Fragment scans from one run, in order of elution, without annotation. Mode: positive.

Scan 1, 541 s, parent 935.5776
184.053	15
313.267	19
659.362	63
660.369	26
679.332	42
681.582	21
736.529	31
787.413	19
932.793	14
935.577	999

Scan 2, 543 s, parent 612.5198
84.999	179
144.078	47
177.144	57
195.155	66
295.177	51
297.195	234
298.198	50
609.420	37
610.506	126
612.519	999

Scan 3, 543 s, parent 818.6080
104.080	151
146.959	221
184.054	593
635.539	186
759.534	601
760.537	307
798.595	267
799.598	165
816.601	999
818.607	524

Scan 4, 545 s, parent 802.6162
104.080	169
132.078	71
184.054	208
185.057	58
800.607	999
802.615	153

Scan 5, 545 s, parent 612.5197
84.999	197
144.079	38
177.143	47
195.156	64
239.221	46
297.193	259
298.198	50
609.419	36
610.503	53
612.519	999

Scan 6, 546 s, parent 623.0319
331.943	71
393.964	148
413.971	76
415.966	90
455.985	108
475.990	157
477.984	254
540.003	677
558.016	229
623.031	999

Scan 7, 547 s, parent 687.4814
169.975	121
223.048	133
350.298	98
355.061	192
359.021	186
429.081	79
625.447	134
627.461	119
685.450	96
687.483	999

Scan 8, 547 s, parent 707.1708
223.046	29
299.052	31
301.050	27
355.060	50
356.063	28
357.059	84
359.021	25
361.018	31
646.539	27
707.171	999

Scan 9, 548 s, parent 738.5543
184.054	534
243.196	333
260.224	999
261.226	205
278.236	295
280.250	539
376.313	339
522.465	371
540.475	336
558.485	488

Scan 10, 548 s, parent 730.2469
104.080	97
184.053	999
223.047	91
321.304	350
322.311	86
325.263	178
337.263	91
355.062	231
371.095	90
728.604	308

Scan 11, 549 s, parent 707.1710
223.048	32
299.051	27
301.048	19
355.061	38
356.061	39
357.059	59
358.060	20
361.018	26
373.089	20
707.171	999

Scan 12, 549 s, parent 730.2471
184.053	999
223.047	108
311.248	126
313.263	145
321.305	370
337.261	129
355.063	200
359.020	146
541.118	156
728.609	296

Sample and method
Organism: Sarcophyton glaucum
Mass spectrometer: maXis
Latitude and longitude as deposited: 7.08 N, 134.26 E
Extract: dichloromethane-methanol (1:1)
Material: soft coral tissue, dried
Genotype: clade F
Method: C18 reverse phase, ESI positive, maXis
Study: Sarcophyton coral samples from Palau
